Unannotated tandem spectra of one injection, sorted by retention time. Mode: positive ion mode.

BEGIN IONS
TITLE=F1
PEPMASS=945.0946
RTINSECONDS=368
219.0929 2
389.1073 4
447.0662 100
448.0687 18
449.0634 49
450.0659 9
451.0596 6
483.0428 94
484.0450 16
485.0406 83
486.0419 17
487.0370 16
488.0372 3
END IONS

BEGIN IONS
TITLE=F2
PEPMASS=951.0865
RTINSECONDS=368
188.0513 3
208.9923 3
241.0764 4
389.1071 4
390.1060 2
391.1066 3
427.0825 3
447.0659 46
448.0684 19
449.0627 97
450.0658 31
451.0611 29
452.0640 12
453.0606 2
483.0419 27
484.0437 10
485.0389 100
486.0413 27
487.0370 71
488.0376 20
489.0349 14
490.0276 3
END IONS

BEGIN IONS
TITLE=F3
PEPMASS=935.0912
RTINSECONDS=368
208.9950 4
210.9920 3
219.0916 6
241.0784 5
242.0755 3
353.1373 3
354.1342 3
389.1068 5
390.1096 3
427.0810 4
431.0704 13
433.0676 16
434.0740 5
435.0642 8
436.0641 5
444.0569 4
445.0567 3
446.0527 3
447.0643 44
448.0681 13
449.0628 86
450.0674 28
451.0605 32
452.0623 9
467.0472 5
469.0475 12
471.0381 8
483.0411 28
484.0434 11
485.0393 100
486.0417 37
487.0370 76
488.0417 19
489.0352 16
490.0434 3
499.0037 3
END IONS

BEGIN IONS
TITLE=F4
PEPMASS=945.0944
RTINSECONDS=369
188.0523 2
206.9931 3
219.0908 2
241.0761 4
353.1300 2
389.1076 3
391.1069 2
425.0816 2
447.0656 100
448.0683 21
449.0623 46
450.0654 8
451.0595 8
483.0422 81
484.0452 19
485.0400 85
486.0411 15
486.2699 6
487.0362 17
487.2752 3
488.0354 5
489.0328 3
END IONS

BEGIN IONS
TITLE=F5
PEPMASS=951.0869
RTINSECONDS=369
180.9959 5
204.0505 3
206.9989 4
208.9880 3
219.0950 5
238.0338 3
242.0755 4
299.0693 3
389.1054 3
390.0990 3
391.1048 5
426.0813 3
427.0758 6
447.0662 56
448.0697 21
448.9634 3
449.0638 100
450.0649 33
451.0597 33
452.0630 14
452.1519 3
483.0413 43
484.0475 17
485.0398 97
485.9821 3
486.0423 28
486.2176 3
486.2677 23
487.0369 81
487.2767 15
488.0386 21
488.2696 11
488.9458 3
489.0322 11
489.2733 8
490.0295 7
END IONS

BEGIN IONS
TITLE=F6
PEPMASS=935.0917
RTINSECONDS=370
188.0552 4
241.0775 3
353.1284 3
389.1056 5
391.1076 5
392.1051 4
427.0803 4
431.0697 5
432.0730 3
433.0663 14
434.0693 5
435.0670 6
444.0454 3
447.0653 58
448.0702 16
449.0623 68
450.0644 34
451.0614 30
452.0639 5
467.0434 4
468.0535 3
469.0436 16
470.0521 5
471.0424 11
472.0446 3
473.0381 4
483.0410 30
484.0450 15
485.0397 100
486.0398 33
486.2701 13
487.0366 75
487.2759 6
488.0380 22
488.2728 5
489.0359 11
END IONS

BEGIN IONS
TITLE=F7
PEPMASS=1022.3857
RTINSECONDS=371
302.1688 3
453.0682 4
463.2548 5
464.0624 3
465.0500 5
543.0312 3
557.2233 5
562.3250 52
563.3284 20
564.3207 3
574.3292 4
576.2513 4
576.3389 100
576.4711 3
577.0814 3
577.2712 5
577.3380 44
578.3459 4
579.3436 4
END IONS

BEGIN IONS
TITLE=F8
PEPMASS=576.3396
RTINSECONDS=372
134.0953 6
156.0765 12
188.0591 4
189.0859 8
202.0829 30
234.1502 4
234.1865 8
241.0922 5
262.1815 5
280.1312 6
284.1619 7
302.1689 39
303.1753 7
315.1665 4
334.1335 4
347.1655 8
445.1819 4
445.2450 23
446.2438 4
462.2729 4
463.2568 10
498.9601 5
576.3401 100
END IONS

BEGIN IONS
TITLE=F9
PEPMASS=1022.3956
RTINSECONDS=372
303.1784 3
445.2496 2
557.2234 5
562.2508 4
562.3228 15
563.3162 6
564.3362 2
576.3397 100
577.3425 45
578.3387 9
579.3500 4
END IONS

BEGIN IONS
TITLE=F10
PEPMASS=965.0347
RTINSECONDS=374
150.0356 12
275.0137 7
351.0917 6
387.0665 6
390.0655 6
409.0476 12
411.0435 7
423.0422 7
425.0409 9
431.0079 6
431.0713 100
432.0745 25
433.0672 71
434.0695 12
435.0658 8
436.5367 6
445.0240 9
446.0224 6
447.0236 12
448.0234 6
449.0194 7
467.0460 77
468.0511 21
469.0452 88
470.0499 34
471.0412 23
472.0392 8
481.0016 19
483.0014 19
516.9789 48
517.9887 6
518.9758 68
519.9800 16
520.9736 28
521.9750 8
522.9662 9
END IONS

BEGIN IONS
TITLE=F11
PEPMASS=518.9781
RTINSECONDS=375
132.9743 9
137.0269 4
143.0248 6
150.0365 35
151.0416 6
152.0298 6
181.0791 9
183.9976 18
184.9984 4
186.0060 8
188.0503 5
221.9866 5
255.9495 6
257.9457 7
275.0116 5
275.1507 5
276.9664 4
387.0608 6
409.0531 6
411.0447 6
423.0450 6
426.0399 7
444.0146 4
445.0292 11
447.0227 9
449.0280 5
459.0307 4
462.9825 4
481.0030 20
482.0197 4
483.0006 33
484.9959 10
498.9937 5
516.8954 4
516.9792 28
518.9769 100
END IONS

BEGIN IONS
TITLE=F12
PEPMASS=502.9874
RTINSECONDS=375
124.9727 7
132.9745 5
134.9707 9
136.0222 5
137.0302 14
139.0242 5
139.0440 5
150.0370 84
151.0413 21
152.0333 11
153.0379 5
168.0325 7
170.0296 24
172.0273 17
186.0131 31
187.0166 11
188.0101 50
189.0144 8
190.0064 7
221.9900 27
222.9923 8
223.9872 100
224.9895 19
225.9835 82
226.9858 10
227.9808 5
246.9676 5
253.0321 6
255.0283 33
256.0323 11
257.0255 23
276.0132 5
278.0090 4
499.9951 18
500.9901 41
502.9879 16
END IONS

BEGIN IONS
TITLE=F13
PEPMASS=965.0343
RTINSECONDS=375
150.0365 7
186.0179 4
221.9877 4
239.0382 5
387.0712 5
389.0670 4
409.0493 12
411.0448 6
423.0443 7
425.0378 5
431.0717 75
432.0729 19
433.0692 64
434.0722 13
435.0675 10
445.0274 15
447.0260 21
448.0223 8
467.0484 100
468.0510 17
469.0445 79
470.0456 19
471.0428 22
481.0022 15
482.0007 4
482.9995 26
484.0047 5
484.9974 15
516.9807 50
517.9859 14
518.9774 92
519.9801 18
520.9746 57
521.9786 12
522.9713 10
739.9919 4
END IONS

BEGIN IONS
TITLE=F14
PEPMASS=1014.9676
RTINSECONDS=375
150.0371 13
181.0800 4
186.0134 6
221.9897 4
223.9843 3
275.0133 4
277.0100 5
351.0942 3
387.0702 7
389.0667 5
409.0518 13
410.0526 2
411.0502 8
423.0462 5
425.0447 7
426.0394 2
445.0282 24
446.0247 5
447.0238 21
448.0224 5
449.0170 4
461.0213 3
481.0054 26
482.0070 7
483.0005 33
484.0034 9
484.9988 13
486.9958 2
516.3547 2
516.9805 65
517.9849 15
518.9775 100
519.9806 27
520.9747 65
521.9780 14
522.9722 15
END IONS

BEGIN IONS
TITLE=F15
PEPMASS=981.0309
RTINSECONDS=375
181.0777 4
202.0604 3
206.9948 6
219.0927 4
353.1288 3
387.0679 3
390.1058 4
409.0587 3
423.0423 3
425.0865 4
427.0874 3
445.0286 5
447.0651 100
448.0693 27
449.0644 74
450.0680 15
451.0623 8
452.0638 5
481.0065 6
482.0064 4
483.0418 85
483.1108 3
484.0465 23
485.0400 84
486.0412 16
486.9916 5
487.0385 20
488.0387 8
489.0334 5
516.9830 14
517.9791 4
518.9780 26
519.9838 4
520.9727 7
522.9713 8
534.9500 5
END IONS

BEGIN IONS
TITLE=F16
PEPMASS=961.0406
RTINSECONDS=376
150.0366 4
181.0816 4
221.9883 3
275.0134 4
321.0930 4
351.0926 6
387.0674 11
388.0742 4
409.0481 10
410.0631 5
417.0558 3
425.0456 3
431.0712 89
432.0753 21
433.0674 33
434.0677 7
445.0247 27
446.0326 5
447.0250 10
449.0179 4
467.0478 100
468.0512 15
469.0453 50
470.0490 8
471.0440 11
481.0043 18
482.0114 4
483.0007 19
484.0069 5
484.9985 8
516.9811 66
517.9865 17
518.9774 59
519.9790 11
520.9728 14
739.0001 4
END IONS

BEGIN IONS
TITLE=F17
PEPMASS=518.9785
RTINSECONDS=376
132.0585 5
132.9742 11
143.0242 6
145.0224 5
150.0368 88
151.0420 7
152.0329 5
171.0162 5
181.0780 21
183.9965 15
186.0089 15
188.0104 6
221.9888 14
223.9841 12
239.0342 5
253.0008 5
257.9490 14
275.0099 8
277.0112 12
295.9921 5
387.0717 8
409.0541 5
423.0419 11
425.0555 10
443.0104 6
445.0234 22
447.0245 21
448.0258 7
449.0208 6
481.0030 27
482.0072 6
483.0008 39
484.0068 11
484.9974 17
516.9780 71
518.9785 100
END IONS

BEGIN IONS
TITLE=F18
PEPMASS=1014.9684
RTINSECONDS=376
150.0362 11
151.0411 3
181.0790 4
221.9883 2
223.9878 2
239.0367 3
351.0937 4
387.0691 6
389.0650 4
409.0511 5
411.0455 4
423.0436 5
425.0428 4
445.0276 13
446.0320 3
447.0242 14
448.0258 3
449.0194 5
459.0214 2
461.0178 3
481.0049 22
482.0045 5
483.0008 28
484.0051 5
484.9969 9
516.9808 51
517.9828 12
518.9778 100
519.9787 22
520.9736 56
521.9755 14
522.9698 14
523.9764 3
END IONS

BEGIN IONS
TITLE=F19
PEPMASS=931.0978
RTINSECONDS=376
188.0579 4
203.0487 4
207.0008 4
208.9952 6
219.0882 6
238.0428 5
241.0766 7
353.1310 6
389.1064 9
431.0709 24
432.0730 7
433.0694 17
435.0663 9
447.0648 85
448.0692 36
449.0639 81
450.0655 21
451.0599 17
452.0658 5
467.0459 19
468.0567 5
469.0453 13
470.0434 5
471.0427 9
472.0516 6
482.9731 8
483.0423 79
484.0443 26
485.0400 100
486.0431 31
486.2755 9
487.0371 42
487.2810 4
488.0413 8
488.2917 5
503.0413 4
END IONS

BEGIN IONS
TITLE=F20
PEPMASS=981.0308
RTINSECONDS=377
150.0386 8
241.0725 4
277.0025 4
387.0626 5
389.1038 4
391.1039 4
409.0532 7
411.0428 5
425.0446 3
425.0764 8
445.0258 6
446.0263 4
447.0661 94
448.0690 25
449.0624 74
450.0660 25
451.0589 17
452.0585 3
461.0159 3
481.0019 9
482.0106 3
483.0414 100
484.0473 18
484.9250 3
485.0395 96
486.0431 26
486.2746 5
487.0364 35
488.0386 11
516.9810 41
517.9854 5
518.9764 48
519.9831 7
520.9751 32
521.9694 5
522.9717 9
END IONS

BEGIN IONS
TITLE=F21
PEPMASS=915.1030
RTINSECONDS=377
299.1237 3
428.0587 4
430.8997 3
431.0706 76
432.0750 16
433.0688 59
433.6918 4
434.0139 3
434.0710 19
435.0674 10
455.2692 5
467.0491 58
468.0477 16
469.0438 100
470.0501 20
470.9760 3
471.0422 18
472.0456 3
473.0487 3
485.0416 2
487.0578 2
516.9856 2
END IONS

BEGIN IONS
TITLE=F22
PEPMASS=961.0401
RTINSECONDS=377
150.0375 9
351.0948 4
387.0686 12
409.0508 7
411.0464 3
423.0443 10
424.0475 3
425.0417 5
431.0706 54
432.0739 17
433.0671 26
434.0751 4
445.0295 17
446.0286 5
447.0280 8
461.0157 3
466.9606 5
467.0487 50
468.0517 11
469.0450 35
470.0438 8
481.0046 29
482.0063 4
483.0017 26
484.0189 4
484.9978 5
516.9810 78
517.0612 3
517.9838 15
518.9782 100
519.9775 11
520.9745 22
521.9842 4
522.9653 3
738.9970 3
739.4916 4
END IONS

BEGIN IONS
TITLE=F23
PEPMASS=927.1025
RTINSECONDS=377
180.9991 4
188.0548 5
206.9962 9
242.0821 5
389.1086 15
425.0861 5
431.0717 26
432.0722 13
433.0688 11
446.0292 4
447.0664 100
448.0723 33
449.0636 44
449.1578 3
449.4889 5
450.0701 13
451.0591 8
467.0519 11
468.0554 4
468.9948 3
469.0406 12
470.0457 4
483.0431 91
484.0457 21
485.0372 61
486.0376 16
486.2734 3
487.0381 21
488.2909 6
518.9771 4
530.9359 4
921.9961 3
923.0255 7
924.0150 7
END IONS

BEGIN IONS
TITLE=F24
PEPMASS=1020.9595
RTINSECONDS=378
150.0372 13
221.9904 6
277.0128 5
279.0109 5
351.0911 6
390.0789 6
409.0513 5
411.0513 7
423.0460 10
425.0402 6
427.0370 7
445.0263 6
447.0287 16
448.0021 6
449.0165 11
450.0240 7
451.0091 5
481.0001 7
483.0011 29
484.0033 8
484.9977 22
485.9984 6
486.9937 13
516.9879 19
517.9760 14
518.9768 71
519.9808 15
520.9744 100
521.9741 33
522.9711 38
523.9711 9
524.9689 13
562.3256 6
563.3225 7
576.3384 17
577.3486 6
END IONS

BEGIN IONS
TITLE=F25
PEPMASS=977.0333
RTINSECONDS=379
150.0352 5
181.0793 5
188.0414 7
223.9911 14
241.0723 6
277.0069 10
352.0883 7
389.1060 7
409.0578 7
423.0509 8
425.0413 12
425.0879 5
427.0429 7
427.0787 6
435.0657 7
445.0240 17
446.0236 5
447.0183 14
447.0667 100
448.0709 20
449.0636 51
450.0628 10
451.0644 8
481.0031 24
483.0419 90
484.0136 10
484.0480 22
484.9530 13
485.0403 43
486.2778 6
487.0412 5
516.9799 60
517.9796 10
518.9760 55
519.9833 15
520.9709 25
END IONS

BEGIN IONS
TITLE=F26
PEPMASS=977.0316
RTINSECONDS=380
155.0806 7
206.9967 6
219.0915 12
222.0032 5
387.0783 8
389.1104 5
423.0426 9
425.0834 11
426.0837 5
445.0248 9
446.0435 8
447.0678 100
448.0664 20
449.0642 63
451.0432 7
480.9989 6
483.0417 95
484.0043 8
484.0486 20
485.0412 55
486.0427 17
486.2682 7
487.0421 8
516.9799 22
517.1895 5
517.9810 13
518.9822 29
519.9813 14
520.9655 13
END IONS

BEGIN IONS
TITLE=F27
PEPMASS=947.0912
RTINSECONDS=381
188.0502 9
208.9949 8
209.0861 7
209.9971 8
389.1042 15
427.0817 13
447.0658 92
448.0687 25
449.0633 71
450.0657 22
451.0697 24
452.0800 6
483.0408 70
484.0493 23
485.0374 100
485.2523 5
486.0408 34
486.2330 7
486.2730 16
487.0384 34
488.0385 7
488.2920 21
489.0448 7
489.2963 7
490.2954 5
518.9792 10
519.9891 11
520.9774 5
521.9830 5
944.9807 5
END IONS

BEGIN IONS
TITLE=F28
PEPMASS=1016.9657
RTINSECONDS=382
150.0375 20
152.0452 7
181.0738 7
244.9753 7
275.0070 9
353.0926 9
387.0684 10
409.0529 9
411.0381 13
423.0522 8
424.0465 5
425.0430 7
426.0557 7
427.0312 5
445.0275 24
446.0264 9
447.0213 23
481.0025 18
482.9392 9
483.0014 44
484.0026 9
484.9956 17
485.0558 6
485.9990 6
489.0125 6
516.9797 51
517.9862 15
518.9791 100
519.9810 28
520.9745 71
521.9831 31
522.9308 5
522.9710 19
523.9876 6
524.9962 8
943.9894 5
END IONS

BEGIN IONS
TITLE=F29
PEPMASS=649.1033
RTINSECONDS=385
185.0360 9
222.0181 36
223.0255 11
224.0192 15
356.0509 8
364.1045 6
366.1026 6
367.1219 6
368.1004 10
408.0990 16
409.1034 12
410.0101 8
410.0969 42
411.0964 44
412.0952 11
425.0858 6
426.0493 6
426.0898 8
427.0947 17
435.1931 6
495.0958 8
496.0980 7
539.0844 9
565.1443 11
566.1413 9
567.1456 6
608.1425 8
609.1321 28
610.1238 39
611.1227 8
612.1328 7
645.1093 14
646.0202 6
646.1061 66
647.1011 100
649.0995 20
END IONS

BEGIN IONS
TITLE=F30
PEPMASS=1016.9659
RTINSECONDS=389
151.0403 11
181.0795 10
221.9899 9
239.0350 12
277.0155 5
387.0347 5
387.0668 9
388.0785 10
409.0573 10
411.0461 11
423.0414 7
425.0419 9
445.0295 21
447.0201 16
448.0253 11
449.0154 10
481.0063 9
482.0074 5
483.0021 34
483.9995 6
484.9942 12
486.9886 13
516.9783 53
517.9891 18
518.9782 100
519.9794 44
520.9746 58
521.9783 22
522.9774 38
523.0408 6
523.9426 5
524.9683 12
END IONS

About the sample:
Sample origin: Alcyonacea (coral)
MS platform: maXis 4G
Preparation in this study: Extracts analysed on a maXis 4G Q-TOF mass spectrometer.
Study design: Extracts of coral samples and some cyanobacterial collections were profiled by LC-MS/MS for a GNPS molecular networking survey.
Method: maXis 4G, LC-MS/MS
Material: coral extract
Dataset: SIO coral
